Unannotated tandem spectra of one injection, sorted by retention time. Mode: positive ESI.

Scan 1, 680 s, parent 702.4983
MZ: 87.050,88.055,90.983,99.086,117.098,158.970,226.956,261.174,341.200,380.245,417.244,431.277,438.289,467.306,525.357,533.331,554.372,591.380,621.410,669.450,698.958,699.469
Height: 1.00,0.14,0.26,0.24,0.35,0.30,0.80,0.15,0.17,0.22,0.21,0.18,0.21,0.16,0.14,0.15,0.18,0.16,0.15,0.15,0.35,0.54

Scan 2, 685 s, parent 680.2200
MZ: 99.088,108.093,158.968,197.118,216.927,226.957,331.214,351.729,380.752,409.268,438.293,439.278,467.305,467.813,468.295,496.334,496.842,497.316,525.353,525.859,526.349,554.363,555.362,576.891,583.393,583.898,584.396,584.890,613.412,676.955,677.214,677.408,677.703,677.987,678.206,678.411
Height: 0.10,0.11,0.09,0.08,0.11,0.12,0.08,0.10,0.08,0.14,0.14,0.16,0.10,0.12,0.10,0.13,0.12,0.09,0.10,0.14,0.15,0.10,0.14,0.08,0.18,0.12,0.08,0.08,0.19,0.28,0.42,1.00,0.17,0.08,0.11,0.31

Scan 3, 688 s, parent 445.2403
MZ: 90.983,107.972,175.037,176.068,399.233,400.241,443.303,443.331,445.240
Height: 0.07,0.06,0.07,0.06,0.21,0.10,0.19,0.18,1.00

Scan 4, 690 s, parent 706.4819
MZ: 81.036,87.050,117.095,157.111,158.968,203.133,215.147,226.954,233.179,389.253,409.269,417.246,431.285,433.273,438.292,447.289,458.302,467.314,496.332,505.338,554.877,583.401,607.390,612.922,670.950,679.466,686.127,692.210,702.979,703.225,703.474,703.729,703.971,704.458,704.967,706.476
Height: 0.06,0.09,0.10,0.08,0.13,0.07,0.05,0.42,0.10,0.09,0.07,0.06,0.06,0.05,0.10,0.06,0.06,0.07,0.07,0.07,0.08,0.07,0.06,0.06,0.05,0.06,0.05,0.06,0.13,0.21,0.13,0.09,0.11,0.06,0.06,1.00

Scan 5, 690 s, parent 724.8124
MZ: 87.050,90.982,99.085,117.096,175.136,200.127,203.130,226.955,233.178,409.265,423.261,438.790,475.300,475.806,496.331,554.366,555.870,583.382,706.481,706.720,706.980,707.475,709.734,709.809,721.496,724.810
Height: 0.54,0.06,0.06,0.08,0.12,0.12,0.13,0.20,0.10,0.06,0.06,0.06,0.07,0.08,0.07,0.07,0.07,0.07,0.14,0.10,0.07,0.06,0.08,0.07,0.07,1.00

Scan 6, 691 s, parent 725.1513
MZ: 81.035,87.050,117.095,145.091,175.138,200.124,203.130,216.925,226.954,233.181,258.168,261.173,313.198,319.212,371.241,380.258,475.286,525.360,621.415,706.476,706.737,707.228,709.471,709.805,709.998,725.151
Height: 0.05,0.31,0.05,0.08,0.06,0.07,0.10,0.10,0.20,0.06,0.05,0.05,0.06,0.04,0.05,0.07,0.04,0.07,0.04,0.06,0.11,0.09,0.06,0.05,0.04,1.00

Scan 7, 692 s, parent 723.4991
MZ: 87.050,117.097,158.970,175.140,203.133,216.926,226.954,261.171,341.199,399.239,417.253,475.303,480.320,496.832,525.360,533.327,554.883,706.491,706.715,706.985,707.250,709.477,709.819,710.161,713.492,720.474,721.000,721.254,721.495
Height: 1.00,0.29,0.27,0.39,0.29,0.46,0.69,0.31,0.20,0.22,0.19,0.19,0.20,0.19,0.25,0.21,0.22,0.36,0.20,0.37,0.23,0.38,0.42,0.25,0.22,0.25,0.35,0.24,0.30

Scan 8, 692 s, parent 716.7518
MZ: 87.050,117.097,133.092,175.141,226.958,233.183,242.936,438.290,554.369,634.937,707.454,713.490,713.739,714.006,714.498
Height: 0.48,0.33,0.64,0.90,0.65,0.37,0.51,0.48,0.37,0.30,0.35,1.00,0.58,0.53,0.44

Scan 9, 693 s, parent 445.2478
MZ: 90.983,158.968,176.071,341.197,399.240,400.246,443.268,443.337,445.246
Height: 0.07,0.09,0.11,0.06,0.34,0.08,0.09,0.34,1.00

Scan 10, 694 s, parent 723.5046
MZ: 87.051,99.086,117.096,158.971,175.137,200.127,203.134,216.929,226.954,233.182,417.243,475.290,476.306,510.333,533.329,583.403,591.383,649.422,655.951,706.743,706.990,707.230,707.477,709.811,710.159
Height: 1.00,0.12,0.39,0.26,0.24,0.25,0.18,0.12,0.24,0.18,0.12,0.12,0.16,0.13,0.14,0.12,0.12,0.15,0.14,0.31,0.20,0.13,0.26,0.12,0.17

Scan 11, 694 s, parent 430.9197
MZ: 90.983,158.970,226.957,227.962,428.313,429.286
Height: 0.70,1.00,0.53,0.05,0.30,0.43

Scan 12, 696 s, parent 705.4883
MZ: 87.051,90.983,117.096,158.971,186.132,226.957,233.179,380.249,402.257,408.259,432.268,438.291,447.308,452.298,460.305,467.306,519.339,525.357,525.852,526.353,547.382,554.365,584.393,606.896,612.416,669.437,670.451,692.464,702.485,702.731,702.978,703.236,703.474
Height: 0.11,0.10,0.20,0.21,0.08,1.00,0.09,0.07,0.07,0.07,0.10,0.10,0.06,0.07,0.07,0.13,0.07,0.09,0.07,0.06,0.07,0.07,0.07,0.06,0.07,0.08,0.07,0.07,0.11,0.19,0.19,0.17,0.10

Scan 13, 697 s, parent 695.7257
MZ: 87.051,158.969,175.137,216.926,218.921,226.955,233.181,380.249,381.239,409.265,438.291,438.791,447.295,467.311,467.821,493.324,496.339,496.849,525.358,526.361,554.374,555.368,563.375,583.393,612.417,621.417,641.439,642.424,670.461,671.440,679.451,681.211,692.224,692.473,693.214,695.730
Height: 0.16,0.27,0.08,0.19,0.09,0.55,0.09,0.17,0.10,0.16,0.11,0.12,0.15,0.16,0.13,0.09,0.18,0.08,0.14,0.09,0.17,0.08,0.08,0.18,0.18,0.09,0.08,0.10,0.09,0.08,0.11,0.09,0.21,0.30,0.08,1.00

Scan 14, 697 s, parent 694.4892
MZ: 87.050,115.080,158.969,175.138,216.922,226.955,351.226,389.250,409.780,416.932,438.293,460.303,467.311,467.816,473.977,496.338,512.676,525.857,554.377,554.887,563.375,583.898,612.411,613.424,641.444,670.960,679.460,680.967,691.463,691.960,692.220,692.467
Height: 0.34,0.16,0.28,0.24,0.21,1.00,0.20,0.20,0.17,0.14,0.17,0.17,0.25,0.14,0.18,0.19,0.15,0.16,0.25,0.18,0.15,0.15,0.17,0.18,0.27,0.14,0.17,0.13,0.38,0.22,0.56,0.61

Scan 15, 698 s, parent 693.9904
MZ: 117.095,158.966,175.134,216.927,218.922,226.957,380.246,389.257,402.269,409.259,410.265,438.293,447.289,467.308,496.335,496.830,505.339,525.348,526.344,545.368,555.361,563.384,583.406,613.409,620.920,641.945,642.431,670.457,679.454,691.471,691.728,691.909,691.970,692.220,692.465
Height: 0.20,0.25,0.26,0.45,0.19,1.00,0.25,0.31,0.16,0.16,0.19,0.32,0.24,0.25,0.35,0.18,0.15,0.23,0.22,0.14,0.19,0.20,0.20,0.15,0.14,0.18,0.15,0.18,0.16,0.72,0.25,0.17,0.43,0.71,0.28

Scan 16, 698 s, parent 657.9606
MZ: 87.050,158.968,216.927,226.956,409.279,438.283,438.801,467.301,482.306,525.853,554.384,583.398,654.417,654.931
Height: 0.29,0.67,1.00,0.73,0.35,0.31,0.34,0.41,0.31,0.42,0.36,0.34,0.34,0.41

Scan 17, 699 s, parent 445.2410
MZ: 90.982,107.973,175.039,176.074,341.204,378.074,399.239,400.241,443.296,443.337,445.245
Height: 0.07,0.05,0.07,0.05,0.04,0.04,0.19,0.04,0.13,0.14,1.00

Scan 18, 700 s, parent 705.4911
MZ: 87.053,117.096,157.108,158.969,175.139,226.956,298.975,362.925,380.253,400.259,409.267,438.285,461.304,496.332,496.830,525.345,526.345,540.873,554.381,583.400,583.899,612.416,612.918,663.434,669.432,670.463,684.968,692.481,699.473,702.732,702.988,703.230,703.474
Height: 0.10,0.12,0.06,0.26,0.07,1.00,0.08,0.16,0.09,0.06,0.06,0.10,0.06,0.06,0.08,0.08,0.06,0.06,0.08,0.06,0.06,0.06,0.07,0.06,0.10,0.08,0.06,0.09,0.07,0.13,0.07,0.16,0.07

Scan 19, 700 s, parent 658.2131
MZ: 158.969,216.923,226.955,409.272,438.287,453.294,496.827,540.361,641.440
Height: 0.56,0.45,1.00,0.58,0.45,0.45,0.43,0.47,0.42

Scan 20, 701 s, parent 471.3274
MZ: 135.005,469.385,471.330
Height: 0.05,0.06,1.00

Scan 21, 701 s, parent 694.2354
MZ: 87.047,108.093,158.966,162.058,177.114,186.127,216.924,226.953,352.903,409.264,416.275,429.281,435.953,438.287,439.782,447.288,467.305,467.810,505.335,525.350,554.366,555.362,563.374,583.390,612.407,621.418,641.441,641.927,670.964,679.452,691.461,691.969,692.216,692.467
Height: 0.24,0.26,0.35,0.22,0.20,0.19,0.44,1.00,0.19,0.27,0.22,0.36,0.20,0.34,0.20,0.19,0.45,0.25,0.22,0.20,0.40,0.22,0.35,0.48,0.23,0.42,0.19,0.37,0.25,0.27,0.51,0.30,0.70,0.76

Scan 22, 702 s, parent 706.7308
MZ: 81.037,117.094,158.968,226.951,344.218,351.228,380.249,400.266,409.267,410.267,415.933,432.270,460.802,467.302,467.810,496.328,496.828,519.336,525.847,554.377,583.385,605.901,606.394,612.428,612.914,641.439,669.944,670.451,670.952,679.459,690.469,703.224,704.476,704.969,706.728
Height: 0.09,0.06,0.10,0.15,0.06,0.06,0.06,0.06,0.11,0.06,0.08,0.07,0.06,0.08,0.08,0.06,0.06,0.06,0.07,0.07,0.06,0.06,0.06,0.06,0.07,0.09,0.09,0.06,0.06,0.06,0.08,0.11,0.15,0.11,1.00

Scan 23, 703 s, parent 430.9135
MZ: 90.982,158.968,226.953,428.307,429.284
Height: 0.64,1.00,0.51,0.23,0.40

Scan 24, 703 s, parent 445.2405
MZ: 90.983,176.070,341.197,399.234,443.331,445.239
Height: 0.08,0.13,0.05,0.17,0.27,1.00

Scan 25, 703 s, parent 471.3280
MZ: 107.971,158.968,471.329
Height: 0.04,0.04,1.00

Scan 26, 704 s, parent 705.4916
MZ: 90.982,117.098,158.969,226.953,294.940,313.202,347.208,362.929,373.241,403.252,409.262,429.284,431.276,438.292,439.289,467.304,467.808,496.332,505.335,548.363,554.873,577.378,583.398,606.406,612.402,622.413,670.455,702.490,702.726,702.987,703.234,703.497,703.740
Height: 0.07,0.09,0.28,1.00,0.10,0.07,0.07,0.10,0.06,0.07,0.10,0.07,0.08,0.08,0.06,0.08,0.07,0.11,0.07,0.13,0.11,0.08,0.08,0.07,0.07,0.07,0.10,0.18,0.26,0.22,0.14,0.12,0.09

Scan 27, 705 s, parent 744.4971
MZ: 87.050,117.095,158.969,200.124,203.132,226.956,423.263,475.294,489.314,510.327,597.385,655.442,707.242,725.816,728.746,742.503,742.759,744.502
Height: 0.16,0.05,0.05,0.09,0.06,0.07,0.06,0.05,0.05,0.05,0.05,0.05,0.05,0.06,0.07,0.11,0.19,1.00

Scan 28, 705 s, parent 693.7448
MZ: 87.050,99.085,117.097,158.967,175.142,216.926,226.953,313.204,351.226,351.729,380.248,389.252,409.275,429.287,438.290,447.302,467.307,468.316,496.332,496.831,525.347,525.863,554.373,554.876,583.401,583.899,671.444,690.454,691.454,691.723,692.216
Height: 0.46,0.26,0.28,0.39,0.18,0.64,1.00,0.17,0.19,0.21,0.21,0.23,0.27,0.21,0.23,0.21,0.41,0.17,0.31,0.33,0.38,0.26,0.27,0.16,0.35,0.47,0.17,0.30,0.26,0.21,0.29

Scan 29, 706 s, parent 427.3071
MZ: 90.982,158.969,163.004,226.954,425.287,427.305
Height: 0.53,0.54,0.05,0.25,0.09,1.00

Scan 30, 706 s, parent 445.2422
MZ: 90.984,158.970,175.039,176.071,341.195,399.240,400.243,443.304,445.243
Height: 0.13,0.05,0.06,0.12,0.05,0.29,0.16,0.14,1.00

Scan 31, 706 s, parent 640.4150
MZ: 87.050,158.969,163.000,176.069,226.956,298.981,617.908,622.671,636.934,637.183,637.438,637.691,637.932,640.408
Height: 0.09,0.06,0.07,0.07,0.11,0.06,0.07,0.05,0.21,0.36,0.23,0.19,0.09,1.00

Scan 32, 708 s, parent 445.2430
MZ: 90.983,158.970,175.041,176.041,176.071,399.236,400.245,443.295,443.338,445.244
Height: 0.06,0.04,0.12,0.04,0.11,0.27,0.06,0.13,0.16,1.00

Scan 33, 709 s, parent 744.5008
MZ: 87.050,115.082,117.097,145.088,158.970,197.118,200.127,200.958,203.132,216.929,226.955,229.145,255.161,261.171,417.250,438.292,475.286,510.333,583.901,649.425,707.456,728.826,732.254,741.511,742.506,742.762,744.492
Height: 0.17,0.05,0.07,0.05,0.05,0.04,0.04,0.04,0.06,0.06,0.06,0.10,0.04,0.06,0.06,0.05,0.05,0.05,0.04,0.05,0.04,0.04,0.04,0.06,0.10,0.06,1.00

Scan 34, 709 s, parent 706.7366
MZ: 87.048,90.984,99.084,115.078,117.093,158.967,175.135,226.954,380.253,402.253,409.269,423.272,431.289,435.283,438.287,438.791,439.286,467.313,496.330,505.337,525.350,525.857,554.370,606.399,612.916,641.441,695.466,703.236,704.476,704.975,706.733
Height: 0.07,0.06,0.06,0.07,0.06,0.08,0.11,0.13,0.09,0.06,0.08,0.09,0.10,0.10,0.09,0.07,0.09,0.08,0.09,0.06,0.07,0.08,0.08,0.09,0.08,0.10,0.07,0.10,0.24,0.20,1.00

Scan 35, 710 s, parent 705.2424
MZ: 157.129,158.969,175.137,226.955,294.944,322.214,362.930,377.217,409.270,415.940,430.917,438.293,467.300,490.320,496.344,525.854,583.903,641.437,684.980,685.209,702.491,702.734,702.977,703.237,703.487
Height: 0.05,0.17,0.05,1.00,0.05,0.05,0.13,0.05,0.09,0.05,0.04,0.08,0.06,0.05,0.07,0.05,0.06,0.06,0.07,0.08,0.06,0.12,0.12,0.08,0.05

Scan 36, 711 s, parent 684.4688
MZ: 99.089,158.968,216.927,226.954,233.179,311.015,417.265,429.291,438.281,496.323,525.356,533.847,554.368,554.870,583.392,583.893,591.389,649.429,680.965,681.218,681.468,684.462
Height: 0.12,0.11,0.13,0.21,0.13,0.12,0.17,0.14,0.14,0.16,0.12,0.17,0.17,0.12,0.11,0.12,0.11,0.11,0.36,0.31,0.20,1.00

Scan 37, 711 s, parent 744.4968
MZ: 87.049,90.983,158.969,200.127,203.128,261.176,341.200,417.248,423.294,453.293,510.833,533.335,577.890,655.945,706.722,707.458,729.489,741.494,741.744,742.504,742.759,744.497
Height: 0.21,0.05,0.07,0.11,0.07,0.07,0.05,0.09,0.05,0.06,0.05,0.06,0.05,0.05,0.06,0.05,0.05,0.05,0.05,0.17,0.06,1.00

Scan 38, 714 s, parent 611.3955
MZ: 87.051,90.980,158.969,200.963,588.398,588.890,609.355,609.415,611.393
Height: 0.05,0.06,0.11,0.06,0.06,0.05,0.08,0.05,1.00

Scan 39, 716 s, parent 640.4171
MZ: 87.051,158.969,163.005,298.979,521.262,636.940,637.194,637.439,637.695,637.944,638.196,638.435,640.418
Height: 0.06,0.06,0.06,0.06,0.07,0.37,0.47,0.60,0.36,0.15,0.08,0.18,1.00

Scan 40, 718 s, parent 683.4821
MZ: 108.091,158.969,226.960,409.270,467.310,489.332,496.838,504.829,554.372,583.396,680.471,680.723,680.790,680.965,681.146,681.218,681.477
Height: 0.36,0.46,0.62,0.43,0.32,0.33,0.36,0.35,0.33,0.38,0.86,0.81,0.36,0.54,0.42,1.00,0.86

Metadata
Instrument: impact
Method: LC-MS C18 positive ESI, maXis Impact
Run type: blank
Keywords: Chagas, fecal, Trypanosoma cruzi
